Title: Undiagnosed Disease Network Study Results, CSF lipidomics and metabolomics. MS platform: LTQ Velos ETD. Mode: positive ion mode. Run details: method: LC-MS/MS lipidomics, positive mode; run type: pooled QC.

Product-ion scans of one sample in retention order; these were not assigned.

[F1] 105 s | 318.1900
95.0541/5,
97.0566/13,
101.0971/7,
109.1189/8,
113.1313/5,
115.1568/6,
141.1281/5,
157.0903/33,
169.1207/8,
203.2147/5,
242.9948/9,
283.1856/12,
300.1603/6,
301.1480/100

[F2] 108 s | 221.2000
113.0735/2,
121.0742/2,
123.1468/2,
125.1577/2,
151.0588/2,
161.1248/4,
163.0656/12,
175.1568/8,
179.2005/8,
180.0310/2,
193.2000/6,
203.1621/42,
204.1813/2,
221.1976/100

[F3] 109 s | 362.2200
97.1135/8,
99.0806/13,
101.1320/7,
113.0672/11,
123.1379/8,
157.0535/10,
285.2178/6,
299.2347/6,
301.2210/6,
302.1254/11,
327.2140/13,
344.2316/16,
345.2005/100,
362.2146/29

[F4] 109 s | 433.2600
98.9844/100,
123.0807/7,
137.0590/7,
145.9874/6,
154.9004/6,
164.0745/6,
193.1554/7,
197.0776/10,
208.9540/12,
210.9502/13,
257.0082/5,
317.0626/6,
357.9766/6

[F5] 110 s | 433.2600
313.2394/7,
319.1772/9,
320.9887/24,
322.9349/21,
345.1861/16,
355.3947/8,
373.2002/22,
375.2863/21,
387.3484/12,
389.1544/11,
397.3301/12,
415.2664/100,
416.2411/46,
424.9905/11

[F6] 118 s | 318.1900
95.0801/7,
97.0663/15,
99.0285/17,
101.0560/6,
109.1501/7,
113.1127/6,
115.1530/10,
127.1036/4,
157.0459/35,
169.1439/9,
203.0902/4,
283.1961/12,
300.2783/10,
301.1734/100

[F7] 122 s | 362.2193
97.1332/10,
99.0762/16,
113.0505/13,
115.1416/8,
123.1264/12,
157.1558/15,
180.9409/5,
277.2413/6,
285.0818/8,
299.2596/11,
302.3600/10,
303.3177/7,
327.2473/18,
345.1960/100

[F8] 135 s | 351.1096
106.0652/10,
107.0686/4,
115.0940/17,
117.0730/4,
133.1051/10,
135.0851/5,
143.0892/21,
171.1206/100,
172.1232/12,
192.0960/7,
210.1306/4,
218.1577/5

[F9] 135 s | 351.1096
106.1027/14,
160.0144/34,
171.1239/63,
172.1216/16,
210.1902/22,
218.1335/75,
219.1095/15,
292.9296/34,
305.2218/14,
315.1567/16,
319.1723/19,
332.3385/35,
333.2122/100,
334.1503/16

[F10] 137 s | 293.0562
197.0533/36,
215.0797/98,
243.0120/11,
261.0475/100,
275.0880/63

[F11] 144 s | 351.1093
162.1572/17,
171.1134/100,
210.1361/45,
218.1654/73,
219.1814/51,
251.3052/17,
287.2910/24,
291.2564/20,
293.1115/57,
308.1679/26,
319.0152/27,
331.3371/19,
332.3808/48,
333.1866/82

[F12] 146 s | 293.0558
197.0580/37,
215.0431/96,
243.0268/14,
261.0073/100,
275.0504/60

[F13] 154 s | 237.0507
119.0102/11,
122.1611/6,
177.0650/7,
205.0465/100,
209.2081/6,
219.1416/28

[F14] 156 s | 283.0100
89.0763/56,
133.0588/97,
177.0959/100,
195.1139/18,
221.1565/14,
239.1539/14,
265.2396/25

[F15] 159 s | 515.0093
104.9926/32,
186.9962/100,
268.9998/47

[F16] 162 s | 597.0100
433.0408/48,
515.0187/100,
587.9604/20,
588.7515/9

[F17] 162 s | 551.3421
542.8474/100

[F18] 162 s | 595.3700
133.0867/1,
595.3698/100

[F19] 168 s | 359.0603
152.9655/28,
277.0573/82,
299.0392/100

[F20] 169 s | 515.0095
104.9926/33,
133.0865/7,
186.9961/100,
268.9997/46,
283.0665/4

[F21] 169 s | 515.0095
269.1636/5,
351.0504/10,
432.9965/100,
479.3644/4,
497.5187/21,
498.4943/6,
506.1719/23,
506.8957/55

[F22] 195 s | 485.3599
102.1000/19,
184.1576/68,
302.2186/100,
385.2954/14,
424.3501/8,
476.8065/13

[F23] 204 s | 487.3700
102.1169/6,
184.2048/75,
185.1929/58,
186.2144/5,
302.2468/20,
303.2435/26,
304.2433/5,
385.3054/7,
386.3016/26,
387.3489/4,
468.4363/5,
469.3939/100,
470.3618/56,
478.3053/5

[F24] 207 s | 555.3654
216.1172/14,
298.1722/86,
341.2524/25,
423.3113/100,
555.3708/43

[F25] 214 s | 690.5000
145.1261/5,
189.1590/11,
203.1329/7,
278.9260/4,
349.2295/4,
673.4679/100,
682.0123/21

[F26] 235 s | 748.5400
159.1478/6,
189.1249/5,
203.1522/12,
279.0314/5,
293.2295/4,
337.2007/4,
395.2764/4,
730.9399/12,
731.6120/100,
740.2111/7

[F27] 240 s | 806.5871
189.1333/12,
203.1335/12,
247.1702/5,
291.2874/4,
305.2320/5,
349.2774/6,
393.2341/4,
451.2607/4,
788.3386/5,
789.6086/100

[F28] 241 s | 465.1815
387.1962/63,
408.2227/5,
409.1402/45,
433.1775/100

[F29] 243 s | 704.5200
159.1158/7,
189.0970/5,
203.1243/10,
293.2469/4,
351.3453/4,
686.8774/11,
687.5150/100,
695.9606/14

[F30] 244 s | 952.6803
203.0992/13,
247.0535/6,
291.1413/6,
293.1415/6,
305.1760/7,
337.1674/8,
349.1793/8,
351.2083/6,
393.1695/8,
395.2512/6,
453.2600/6,
495.2554/7,
935.0557/17,
935.6794/100

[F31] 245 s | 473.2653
357.3492/8,
361.3217/8,
385.2841/9,
412.9680/16,
415.3325/14,
425.4357/100,
427.3278/24,
432.0589/8,
438.3033/8,
454.5340/12,
455.4156/69,
456.3695/40,
461.7585/23,
464.3051/9

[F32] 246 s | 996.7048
279.1269/7,
293.1795/8,
323.2598/7,
337.2435/11,
351.2635/7,
381.3199/8,
395.4044/8,
439.2971/10,
483.3328/7,
527.4344/7,
541.4297/7,
585.4106/8,
979.2043/25,
979.8211/100

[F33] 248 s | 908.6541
189.0898/7,
203.1428/15,
247.1204/7,
291.1456/6,
293.0982/6,
305.1680/8,
349.1954/10,
351.1208/6,
393.2086/6,
407.2871/5,
451.2662/5,
495.2719/5,
891.0384/19,
891.6590/100

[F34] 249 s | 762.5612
189.1380/10,
203.1659/17,
247.1826/5,
305.1927/6,
349.2182/6,
407.3393/4,
744.9899/17,
745.6583/100

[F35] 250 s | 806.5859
189.1327/5,
203.1323/10,
217.1273/5,
235.1346/5,
249.1013/4,
293.2128/6,
363.2110/4,
395.2543/5,
788.9997/19,
789.6416/100

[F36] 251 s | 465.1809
387.2276/64,
409.1524/44,
433.1621/100,
456.0325/6

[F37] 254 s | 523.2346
349.3369/7,
359.1524/6,
381.3688/5,
424.9882/6,
432.4164/6,
463.2102/19,
465.2953/100,
498.1182/7,
504.4000/6,
505.3216/11,
506.5312/11,
514.3342/16,
514.9700/10,
516.7125/5

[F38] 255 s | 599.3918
159.0762/6,
166.1764/4,
184.1822/28,
216.1256/83,
298.2232/100,
302.2352/37,
385.2990/62,
416.2590/41,
424.3150/6,
467.3549/90,
499.3409/25,
538.4509/6

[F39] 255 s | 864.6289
189.1038/8,
203.1349/17,
247.1408/6,
291.1279/4,
305.1734/6,
349.1843/8,
363.1889/4,
393.2987/4,
407.2314/5,
451.3248/5,
846.9286/16,
847.6122/100

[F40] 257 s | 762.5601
159.1113/6,
203.1023/11,
217.1660/5,
293.2010/4,
305.1779/4,
744.8775/12,
745.6116/100

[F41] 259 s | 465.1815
387.1634/62,
408.2887/5,
409.1234/56,
433.1517/100

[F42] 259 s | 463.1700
275.0091/11,
351.0406/21,
407.1037/100,
463.1666/25

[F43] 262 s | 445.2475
162.9142/11,
253.1867/10,
307.2769/8,
313.0822/12,
319.1179/10,
329.2641/9,
382.2838/10,
385.2650/23,
395.3605/15,
400.2477/19,
427.1833/64,
428.3979/34,
429.0786/100,
436.3642/10

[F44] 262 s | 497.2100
197.0851/13,
401.2617/42,
419.2595/100,
440.1990/14,
441.1808/19,
447.1895/23,
465.2163/59,
479.2403/27

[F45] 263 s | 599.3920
159.0811/4,
184.1717/30,
216.1086/54,
298.1941/100,
302.2000/22,
385.2541/59,
416.1856/25,
459.2304/4,
467.3596/45,
499.3116/32

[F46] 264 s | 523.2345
463.1619/11,
464.0588/8,
465.1768/100,
487.3773/4,
505.1830/4,
514.4417/7,
517.2236/5

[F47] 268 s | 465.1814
331.1682/4,
387.1980/65,
409.1483/27,
433.1721/100

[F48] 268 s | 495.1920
369.2278/11,
439.1501/100

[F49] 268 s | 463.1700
275.0092/10,
351.0410/21,
407.1042/100,
463.1670/22

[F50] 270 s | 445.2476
256.8125/30,
300.7743/23,
385.1606/37,
387.3382/30,
389.2584/41,
409.2889/43,
410.0698/24,
413.3119/57,
427.2937/100,
428.4733/96,
429.1729/96,
429.9932/23,
431.9510/19,
436.6838/39

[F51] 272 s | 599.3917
184.1560/54,
216.1181/22,
298.2041/100,
302.2351/10,
385.2627/19,
467.3557/11,
499.3080/33

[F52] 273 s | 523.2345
425.2896/5,
451.1005/5,
463.2967/12,
465.2509/48,
467.2146/8,
499.8585/6,
504.1304/5,
505.4804/15,
514.3882/100

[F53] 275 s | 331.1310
83.1127/10,
101.0809/4,
175.0267/63,
181.0188/6,
227.1517/8,
231.1187/41,
275.0787/100,
313.2484/5

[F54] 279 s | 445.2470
199.9815/49,
253.2615/32,
267.2437/47,
275.2496/40,
283.1855/29,
295.0130/43,
343.7937/34,
347.2894/74,
359.1764/24,
367.2331/57,
387.4473/58,
427.0988/70,
428.2450/100,
428.9850/33

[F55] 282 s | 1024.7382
249.2397/7,
261.2258/8,
293.2565/7,
305.1172/11,
349.1347/7,
351.3175/10,
363.1030/8,
395.2180/9,
407.1816/9,
409.2484/8,
465.2725/8,
511.3864/7,
1007.1715/27,
1007.8038/100

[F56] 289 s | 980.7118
203.1064/10,
217.1459/5,
249.1306/6,
261.0800/8,
293.1922/6,
305.1339/10,
307.1749/7,
351.2281/6,
363.1992/9,
365.2139/5,
407.2236/7,
409.3140/7,
962.8530/15,
963.7156/100

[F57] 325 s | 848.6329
203.0883/12,
217.1124/12,
261.1445/5,
319.2230/7,
377.2117/5,
831.5552/100

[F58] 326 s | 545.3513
255.1755/8,
269.1783/8,
285.0841/7,
415.2618/7,
445.7898/6,
473.3175/7,
485.2323/12,
487.1693/12,
510.1106/15,
513.1982/7,
520.4688/9,
527.3575/100,
528.4105/53,
536.8878/9

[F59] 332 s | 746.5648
173.1555/11,
217.1473/8,
275.1669/5,
333.2642/5,
423.3701/4,
729.0264/17,
729.6464/100

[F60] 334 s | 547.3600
357.0756/8,
375.3730/8,
431.2303/8,
473.2093/9,
483.4818/10,
487.1758/42,
488.2378/23,
489.2845/10,
511.4172/10,
528.3351/11,
529.3541/100,
530.4061/91,
538.1488/65,
538.9280/44

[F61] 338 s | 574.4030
159.1641/12,
217.2714/14,
219.2257/11,
459.0664/9,
493.2123/9,
497.3307/11,
514.3132/8,
524.4490/11,
539.2672/14,
542.5213/11,
555.4333/12,
556.3985/75,
557.3615/100,
565.2216/17

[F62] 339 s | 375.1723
263.0481/46,
319.1109/100,
375.1742/61

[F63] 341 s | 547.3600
474.9843/11,
487.2861/17,
488.3331/4,
515.3088/5,
529.3210/37,
530.4677/23,
538.2150/100,
538.9441/23

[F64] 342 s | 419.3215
133.0846/5,
162.1112/24,
163.1175/44,
190.0842/8,
191.0903/97,
192.0965/100,
208.1168/5,
209.1231/66,
372.3115/4,
373.3170/7

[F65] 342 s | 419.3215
163.1475/5,
191.1271/13,
192.1065/12,
208.1673/8,
209.1380/100,
372.3504/6,
373.3442/9,
400.3787/13,
401.3372/33

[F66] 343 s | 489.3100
320.1139/17,
321.1162/14,
375.1747/13,
376.1772/67,
377.1801/100,
433.2435/16

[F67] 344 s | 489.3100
376.1599/8,
377.1856/9,
431.3840/11,
432.3011/59,
433.2443/100

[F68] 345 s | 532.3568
319.1104/6,
375.1737/100,
431.2361/65,
487.2993/18

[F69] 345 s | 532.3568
431.2583/21,
487.2715/100,
515.3607/4

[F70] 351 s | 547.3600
475.0840/13,
487.2698/10,
529.4341/14,
530.4136/10,
538.2086/100,
538.8947/30

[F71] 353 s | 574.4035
437.2463/14,
451.4410/11,
452.4356/11,
487.3980/26,
494.4426/14,
497.3803/15,
498.5869/19,
530.4646/15,
538.9027/15,
539.6638/21,
542.3777/11,
555.2946/18,
556.4691/65,
557.4213/100

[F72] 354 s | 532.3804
431.2109/21,
487.2840/92,
515.3187/100

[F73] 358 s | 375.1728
263.0480/66,
319.1107/100,
375.1741/40

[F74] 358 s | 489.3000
376.1739/7,
377.1900/10,
431.4203/8,
432.3475/54,
433.2400/100,
471.3375/89,
472.3114/85

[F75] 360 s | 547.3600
421.2692/6,
432.2062/6,
459.4261/7,
475.0686/13,
485.2943/6,
487.2843/95,
489.3865/8,
503.4109/6,
511.3417/11,
516.3998/6,
528.5115/12,
529.4426/86,
530.4822/79,
538.4442/100

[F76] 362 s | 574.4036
127.0946/35,
127.1226/29,
133.0863/99,
142.8783/33,
259.0754/100,
320.2591/31,
375.1572/50,
384.2827/37,
434.9356/36,
517.7322/35,
524.1480/36,
559.8596/32

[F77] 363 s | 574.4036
443.8267/15,
480.8575/36,
481.4783/61,
486.3690/16,
497.4909/19,
513.1956/18,
514.2950/16,
520.5769/15,
539.2836/32,
542.3950/35,
555.3495/15,
556.4109/71,
557.3609/100,
565.6146/41

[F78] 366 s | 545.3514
415.2739/10,
425.0754/17,
485.2752/20,
487.3812/16,
489.2424/40,
501.3891/15,
509.4033/12,
510.5270/15,
513.5583/11,
527.4780/100,
528.3552/48,
529.4716/9,
537.0984/25,
539.4810/20

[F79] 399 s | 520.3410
184.0674/100,
502.4164/92,
503.3271/9

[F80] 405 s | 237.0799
137.0912/6,
153.1897/5,
167.1540/5,
173.1687/5,
179.0730/16,
181.1631/8,
191.2344/8,
195.2136/12,
201.2014/12,
205.2294/4,
209.1772/9,
219.1604/100,
220.1772/6

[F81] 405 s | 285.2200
135.0819/21,
161.1137/19,
163.1872/11,
177.1643/11,
187.1852/20,
201.1123/18,
205.1656/13,
215.1319/21,
225.2054/22,
227.2350/17,
229.1732/48,
243.1545/69,
257.2139/46,
267.2290/100

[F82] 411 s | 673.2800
331.0874/6,
387.1508/15,
505.0964/11,
561.1594/77,
617.2216/100,
673.2845/37

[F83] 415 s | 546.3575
184.0576/100,
528.3951/93,
529.3632/24

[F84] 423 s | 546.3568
184.0397/100,
528.3936/93,
529.3852/43,
546.3519/12

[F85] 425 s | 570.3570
184.0565/81,
371.2490/8,
510.3415/6,
551.7752/4,
552.4340/100,
553.4851/56

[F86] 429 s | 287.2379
163.1532/7,
191.1519/5,
201.1496/7,
203.1234/10,
205.1236/8,
213.1645/8,
215.1319/6,
227.1878/8,
229.1841/11,
231.1722/17,
243.2120/5,
245.2042/7,
259.2180/16,
269.1783/100

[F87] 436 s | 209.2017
113.1350/5,
121.1227/9,
124.1603/5,
135.1457/6,
139.1134/24,
149.0688/28,
151.1057/13,
153.1899/11,
163.1400/10,
167.1431/32,
173.2251/5,
181.1175/8,
191.1552/100,
192.1592/11

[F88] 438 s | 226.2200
86.1160/18,
123.1160/4,
126.0619/1,
137.1596/1,
141.1625/12,
150.1402/5,
166.1700/7,
167.1615/16,
180.2163/1,
198.0912/1,
208.1086/14,
209.1432/5,
226.2164/100

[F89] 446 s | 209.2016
113.0254/4,
121.0638/6,
149.1184/30,
151.1282/12,
153.1702/13,
167.0776/40,
173.2111/5,
177.0344/4,
181.1794/8,
182.1953/46,
191.2009/100,
192.1613/15

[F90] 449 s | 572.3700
184.0241/77,
371.2411/13,
372.2281/17,
373.2617/4,
554.4238/100,
555.4328/9

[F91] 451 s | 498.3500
104.1073/42,
105.1106/14,
184.0742/100,
185.0777/40,
186.0786/28,
480.3376/14
